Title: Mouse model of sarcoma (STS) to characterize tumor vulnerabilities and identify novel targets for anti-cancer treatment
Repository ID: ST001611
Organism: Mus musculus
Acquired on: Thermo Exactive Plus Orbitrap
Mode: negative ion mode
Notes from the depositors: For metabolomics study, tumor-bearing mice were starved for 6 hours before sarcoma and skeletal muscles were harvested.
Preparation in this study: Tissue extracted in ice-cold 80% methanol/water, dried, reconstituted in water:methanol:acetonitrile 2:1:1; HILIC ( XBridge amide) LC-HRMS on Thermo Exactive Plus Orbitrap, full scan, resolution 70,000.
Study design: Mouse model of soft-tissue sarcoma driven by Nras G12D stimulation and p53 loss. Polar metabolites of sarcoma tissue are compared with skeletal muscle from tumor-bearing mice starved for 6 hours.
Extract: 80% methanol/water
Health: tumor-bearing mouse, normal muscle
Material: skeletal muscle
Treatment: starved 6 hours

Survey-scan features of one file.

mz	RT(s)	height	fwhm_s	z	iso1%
157.037	266	4.7e6	8	-	-
89.025	268	3.7e6	5	-	-
157.037	270	5.3e6	8	1	4
114.031	270	7.8e5	16	1	3
245.078	270	4.7e5	22	1	9
372.197	271	6.4e5	7	1	26
171.139	271	5.5e5	10	-	-
89.024	276	3.2e6	10	-	-
171.139	279	5.1e5	19	-	-
89.024	288	2.5e6	24	-	-
141.017	289	5.5e5	24	-	-
89.024	292	2.4e6	6	-	-
73.029	292	5.7e5	14	-	-
840.582	298	7.9e5	46	1	49
73.030	301	5.5e5	6	-	-
171.139	304	4.7e5	17	-	-
141.017	305	7.2e5	17	-	-
141.017	312	7.2e5	7	-	-
816.580	321	1.2e6	56	1	49
267.073	323	2.4e6	24	1	11
141.017	323	8.0e5	17	-	-
171.139	323	4.6e5	21	-	-
73.029	325	4.7e5	11	-	-
171.139	339	4.4e5	20	-	-
141.017	341	8.3e5	16	-	-
163.061	352	1.6e6	13	-	-
89.024	354	1.6e6	6	-	-
223.082	361	2.3e6	30	1	9
163.061	361	1.8e6	15	1	7
141.017	361	9.0e5	15	-	-
73.029	361	4.7e5	35	-	-
141.017	367	8.8e5	6	-	-
141.017	378	9.4e5	12	-	-
73.029	378	4.9e5	20	-	-
171.139	378	4.6e5	40	-	-
164.072	379	1.7e6	6	-	-
242.078	384	7.5e5	23	-	-
89.024	387	1.2e6	8	-	-
164.072	396	1.1e7	13	-	-
143.046	397	6.4e5	25	1	6
203.083	398	5.1e6	22	1	12
233.078	398	6.8e5	23	1	9
165.075	399	1.4e6	20	1	3
147.045	399	7.1e5	17	1	9
269.055	399	5.7e5	13	1	8
128.035	399	5.6e5	11	1	6
243.062	400	2.4e6	12	1	10
818.596	400	6.0e5	18	1	48
130.087	407	3.2e7	22	1	0
117.019	407	5.0e6	14	1	5
131.091	407	2.1e6	22	1	2
212.090	407	4.0e5	23	1	9
151.061	412	7.4e5	13	1	6
175.025	413	1.5e7	12	1	7
115.004	414	4.9e5	8	1	4
134.047	420	1.3e6	73	1	6
222.098	424	1.5e6	11	1	9
258.075	424	9.1e5	11	1	8
148.044	426	3.6e6	9	1	5
141.017	426	1.4e6	50	1	5
135.030	426	9.7e5	10	1	4
245.043	426	9.5e5	10	1	7
217.003	429	2.7e6	22	1	7
167.021	429	2.2e6	13	1	8
201.025	429	1.4e6	22	1	10
403.103	430	4.0e5	5	-	-
166.029	431	1.9e6	6	1	3
291.044	433	8.5e5	6	-	-
541.073	433	3.8e5	5	-	-
106.981	434	1.8e6	3	-	-
124.000	435	1.8e6	8	-	-
250.021	435	8.6e5	8	-	-
125.010	436	2.6e7	8	-	-
874.101	436	1.4e7	8	1	39
125.007	436	9.4e6	8	1	3
125.004	436	4.2e6	8	1	7
124.007	437	1.2e9	8	1	0
249.022	437	1.3e8	8	1	4
499.051	437	4.4e7	8	1	11
624.068	437	1.9e7	8	1	15
749.086	437	1.8e7	8	1	20
374.037	437	7.0e6	8	1	6
936.606	437	3.0e6	7	1	92
106.981	437	2.4e6	6	-	-
999.115	437	2.3e6	7	-	-
874.602	437	2.2e6	6	1	59
937.108	437	1.6e6	7	2	175
811.592	437	1.1e6	8	1	79
812.093	437	5.1e5	7	1	83
503.042	437	4.5e5	8	-	-
128.007	437	4.3e5	8	-	-
628.061	437	4.2e5	8	-	-
253.014	437	3.7e5	6	-	-
180.067	438	3.5e6	10	-	-
123.991	439	9.4e5	5	-	-
521.033	439	4.9e5	11	-	-
271.004	441	1.9e6	7	1	5
133.014	441	1.4e6	6	-	-
245.043	441	8.3e5	8	1	9
411.984	441	5.9e5	11	-	-
346.990	441	4.2e5	14	-	-
116.072	442	8.9e6	8	1	6
281.997	442	7.0e5	8	1	9
452.138	443	1.1e6	6	1	18
114.056	444	1.3e7	7	1	6
128.072	444	5.9e5	5	-	-
294.120	445	8.0e5	6	1	10
195.051	446	2.9e6	8	1	7
201.025	446	1.8e6	17	1	10
304.071	446	1.1e6	7	1	9
165.040	446	6.1e5	10	1	6
217.003	448	4.5e6	14	1	7
181.072	448	3.2e6	8	1	7
215.033	448	2.0e6	7	1	6
141.017	448	1.5e6	18	1	5
287.161	448	1.2e6	7	1	15
586.097	448	5.4e5	7	1	20
239.077	448	4.8e5	10	1	11
213.125	448	4.4e5	7	1	10
131.035	448	3.8e5	11	1	5
179.056	449	4.8e6	8	1	7
113.024	449	2.5e6	10	1	5
101.024	449	1.1e6	10	1	5
161.046	449	1.0e6	10	1	6
143.035	449	9.8e5	10	1	7
367.106	449	4.5e5	8	1	14
119.035	449	4.3e5	6	1	5
174.041	451	9.6e6	5	1	7
181.029	451	1.7e6	10	1	5
147.030	451	1.6e6	6	1	6
130.051	451	6.2e5	5	-	-
129.019	451	4.6e5	6	1	6
304.061	452	1.4e6	6	1	11
664.120	452	5.7e5	5	1	24
167.997	452	5.5e5	6	-	-
133.014	454	3.4e7	8	1	5
115.004	454	4.0e6	7	1	5
125.018	454	1.7e6	6	1	5
308.099	454	1.6e6	6	1	11
174.992	454	4.2e5	16	1	5
558.066	456	7.8e6	5	1	18
303.084	456	2.6e6	6	1	12
285.073	456	1.2e6	5	1	11
286.060	456	7.6e5	13	1	10
475.097	456	6.7e5	4	-	-
471.071	456	6.4e5	6	1	16
428.059	456	4.8e5	5	-	-
331.072	456	4.6e5	6	1	11
253.050	456	3.7e5	6	-	-
346.056	457	8.3e7	6	1	11
518.069	457	5.1e6	5	1	14
195.051	457	4.5e6	7	1	7
693.123	457	2.0e6	5	-	-
516.054	457	1.9e6	6	1	14
473.082	457	5.9e5	5	1	16
305.028	457	5.6e5	6	-	-
367.065	457	4.5e5	6	-	-
365.049	457	4.0e5	6	-	-
171.006	458	4.4e7	7	1	3
606.075	458	7.9e6	6	1	18
302.534	458	5.6e6	6	2	20
341.005	458	4.3e6	6	1	7
343.021	458	3.2e6	6	1	8
239.034	458	1.3e6	6	1	6
496.108	458	4.1e5	6	1	17
146.046	460	1.1e8	6	1	6
128.035	460	1.9e7	6	1	6
102.056	460	8.0e6	6	1	5
324.094	460	6.2e6	5	1	13
168.991	460	5.9e6	7	1	4
478.090	460	4.2e6	5	1	15
476.075	460	3.7e6	5	1	13
653.142	460	2.6e6	5	-	-
338.989	460	2.5e6	6	1	7
328.059	460	7.6e5	5	1	13
318.060	460	7.1e5	5	-	-
613.163	460	6.9e5	5	-	-
493.027	460	6.7e5	5	-	-
495.042	460	6.3e5	5	-	-
168.028	460	5.5e5	6	-	-
288.066	460	5.4e5	6	-	-
431.092	460	5.1e5	5	-	-
147.043	460	4.3e5	6	-	-
306.077	461	1.3e8	6	1	11
323.029	461	1.2e7	7	1	10
654.125	461	7.7e6	5	1	24
519.053	461	3.2e6	5	1	17
517.038	461	2.1e6	5	1	15
694.106	461	1.8e6	5	-	-
272.089	461	1.7e6	6	1	11
494.092	461	1.1e6	6	1	19
462.059	461	7.0e5	5	-	-
671.077	461	6.6e5	5	-	-
135.030	461	5.7e5	3	-	-
630.115	461	5.3e5	5	-	-
324.974	461	5.2e5	5	-	-
369.022	461	4.1e5	6	-	-
566.125	461	4.1e5	6	-	-
347.040	462	2.0e8	6	1	10
695.090	462	9.5e6	5	1	23
404.054	462	3.9e6	5	1	10
154.975	462	3.7e6	6	1	2
444.033	462	2.8e6	6	-	-
173.016	462	2.5e6	6	-	-
244.023	462	1.9e6	5	-	-
267.074	462	1.7e6	6	1	13
313.044	462	1.7e6	6	-	-
268.983	462	1.6e6	6	-	-
138.980	462	1.6e6	6	-	-
166.975	462	1.0e6	6	-	-
266.968	462	8.4e5	7	-	-
613.142	462	6.9e5	6	1	19
503.022	462	5.3e5	5	-	-
472.055	462	4.9e5	6	-	-
354.984	462	4.8e5	5	-	-
445.017	463	4.0e7	5	1	11
184.986	463	8.3e6	6	1	3
130.051	463	6.3e6	8	1	6
229.012	463	4.6e6	6	1	5
565.049	463	3.0e6	5	1	18
674.067	463	2.2e6	3	-	-
421.006	463	2.0e6	6	1	9
576.088	463	1.7e6	3	-	-
542.993	463	1.3e6	5	-	-
112.052	463	1.1e6	3	-	-
210.029	463	9.4e5	6	-	-
772.045	463	9.2e5	3	-	-
326.989	463	8.4e5	7	-	-
805.137	463	7.9e5	3	-	-
282.021	463	6.0e5	5	-	-
308.005	463	4.1e5	5	-	-
354.061	464	4.4e6	5	1	9
478.109	464	2.4e6	5	1	17
653.042	464	1.4e6	6	1	12
243.028	464	1.2e6	7	1	6
521.969	464	1.1e6	6	-	-
609.179	464	7.9e5	3	-	-
707.159	464	6.6e5	5	-	-
838.231	464	6.2e5	3	-	-
740.251	464	5.9e5	3	1	25
300.049	464	5.7e5	6	-	-
216.928	464	5.1e5	17	-	-
230.007	464	5.0e5	6	-	-
271.022	464	4.3e5	5	-	-
390.900	464	3.9e5	6	-	-
194.946	465	4.9e7	7	1	0
176.936	465	3.9e7	7	1	0
132.030	465	2.2e7	6	1	5
457.086	465	9.2e6	6	1	10
292.924	465	7.2e6	7	-	-
555.064	465	5.0e6	6	1	10
158.925	465	4.8e6	7	-	-
423.993	465	4.0e6	7	1	6
326.016	465	3.8e6	6	1	4
588.156	465	3.5e6	6	1	16
850.300	465	2.1e6	6	1	29
160.062	465	1.5e6	6	-	-
817.205	465	1.4e6	6	1	22
948.277	465	1.3e6	6	1	32
686.136	465	1.1e6	6	1	18
915.183	465	7.4e5	5	-	-
784.114	465	6.8e5	5	1	17
250.039	465	6.2e5	5	-	-
130.062	466	3.7e7	7	1	5
426.022	466	2.0e7	8	1	11
228.039	466	1.8e7	6	1	4
359.109	466	8.3e6	6	1	7
621.250	466	5.7e6	6	1	19
261.132	466	5.1e6	5	1	9
321.088	466	4.9e6	6	1	11
490.178	466	4.8e6	6	1	14
112.052	466	4.2e6	10	1	5
752.322	466	2.3e6	6	1	28
392.201	466	2.0e6	5	1	13
719.228	466	1.9e6	6	1	22
322.045	466	1.4e6	6	1	11
883.392	466	1.3e6	5	1	28
338.067	466	1.2e6	6	1	10
273.038	466	1.2e6	5	-	-
654.342	466	1.0e6	5	1	28
981.369	466	1.0e6	6	1	37
247.057	466	1.0e6	5	-	-
233.078	466	8.7e5	6	-	-
523.270	466	7.5e5	5	1	21
688.165	466	6.8e5	6	1	27
785.414	466	6.0e5	5	1	36
258.038	466	5.9e5	6	1	17
230.530	466	5.7e5	6	-	-
231.099	466	5.6e5	6	-	-
353.078	466	5.0e5	6	-	-
304.061	466	5.0e5	6	-	-
229.047	466	4.3e5	3	-	-
131.059	466	4.2e5	7	-	-
793.176	468	4.7e6	6	1	30
362.051	468	2.1e6	7	1	9
357.104	468	1.8e6	5	1	14
924.245	468	1.2e6	6	1	32
289.033	468	8.0e5	7	1	7
283.114	468	4.7e5	9	-	-
320.056	468	3.9e5	7	-	-
760.084	469	3.5e6	7	1	24
540.053	469	2.9e6	6	1	18
291.168	469	2.1e6	5	1	11
258.075	469	1.9e6	6	1	8
402.995	469	1.3e6	6	1	9
390.092	469	1.2e6	6	1	12
356.052	469	9.4e5	6	-	-
521.161	469	9.1e5	6	1	17
619.141	469	5.1e5	6	1	20
389.145	469	4.4e5	5	-	-
454.029	469	4.0e5	7	-	-
229.083	469	3.9e5	6	-	-
259.022	470	5.3e7	7	1	7
338.989	470	1.2e7	8	1	7
357.000	470	7.5e6	8	1	7
662.104	470	4.6e6	7	1	26
220.119	470	1.5e6	6	1	10
146.082	470	1.1e6	6	1	6
199.001	470	9.4e5	7	-	-
442.017	470	8.8e5	10	1	10
250.021	470	7.1e5	11	-	-
173.093	470	5.4e5	7	-	-
445.053	471	1.7e6	6	1	12
519.052	471	1.1e6	6	1	13
333.060	471	1.0e6	5	1	11
203.067	471	4.6e5	7	-	-
216.028	471	4.0e5	8	-	-
118.051	472	6.0e6	7	1	5
305.069	472	4.2e6	6	2	24
611.147	472	3.1e6	6	1	26
191.020	473	2.9e7	9	1	7
337.083	473	6.9e6	6	1	11
111.009	473	3.0e6	9	1	6
189.052	473	9.0e5	6	-	-
174.947	473	5.9e5	17	-	-
173.009	473	4.1e5	8	-	-
136.965	473	4.0e5	12	-	-
505.988	474	1.1e7	6	1	11
263.475	474	4.9e6	6	2	23
312.464	474	1.8e6	6	2	20
264.474	474	6.6e5	6	-	-
300.992	474	6.3e5	5	2	25
287.161	474	5.5e5	6	1	15
293.486	474	5.3e5	6	2	25
625.936	474	4.4e5	6	1	20
232.014	474	4.0e5	6	-	-
217.003	476	2.2e6	30	1	7
341.109	476	1.0e6	6	1	12
196.074	476	9.9e5	11	1	6
587.980	476	8.8e5	6	1	23
134.047	476	6.9e5	11	1	6
346.119	476	5.6e5	6	1	13
439.086	476	5.5e5	6	1	16
331.128	476	4.8e5	6	-	-
336.510	477	1.9e6	5	2	29
265.021	477	1.2e6	7	1	6
487.178	477	4.7e5	5	-	-
521.983	477	4.6e5	8	1	13
674.031	477	3.8e5	5	1	27
145.062	478	1.3e8	7	1	6
127.051	478	1.3e7	7	1	5
316.117	478	7.5e6	7	1	11
128.035	478	7.3e6	7	1	5
402.165	478	5.4e6	5	1	14
242.080	478	4.4e6	7	1	7
354.073	478	3.7e6	6	1	9
243.039	478	3.7e6	7	1	5
313.113	478	1.5e6	6	1	8
125.036	478	1.1e6	7	1	4
146.059	478	9.9e5	7	1	5
227.065	478	6.0e5	8	-	-
107.025	478	4.3e5	7	-	-
104.035	479	3.5e6	3	1	4
361.139	479	6.0e5	6	-	-
167.044	479	5.1e5	9	1	6
397.115	479	4.9e5	6	1	15
286.081	480	4.9e5	6	-	-
272.087	480	3.9e5	6	-	-
214.049	481	1.3e7	6	1	6
140.012	481	8.5e6	11	-	-
237.989	481	7.9e5	10	-	-
312.026	481	4.3e5	5	-	-
131.046	483	3.2e6	8	1	5
113.036	483	6.6e5	8	1	5
131.083	484	1.1e7	6	1	6
174.088	484	6.3e6	6	1	7
425.081	484	1.6e6	6	1	14
272.065	484	8.6e5	7	1	8
343.125	485	4.6e5	6	1	13
218.140	485	3.9e5	6	1	13
255.075	486	3.8e5	10	1	10
439.086	488	4.5e5	10	-	-
179.056	491	2.9e7	6	1	7
239.077	491	9.2e6	6	1	9
161.046	491	2.7e6	6	1	7
216.099	491	9.2e5	5	1	10
277.033	491	9.2e5	6	1	7
168.043	494	7.4e5	14	1	5
242.080	494	6.8e5	14	1	8
268.086	495	1.4e6	7	1	10
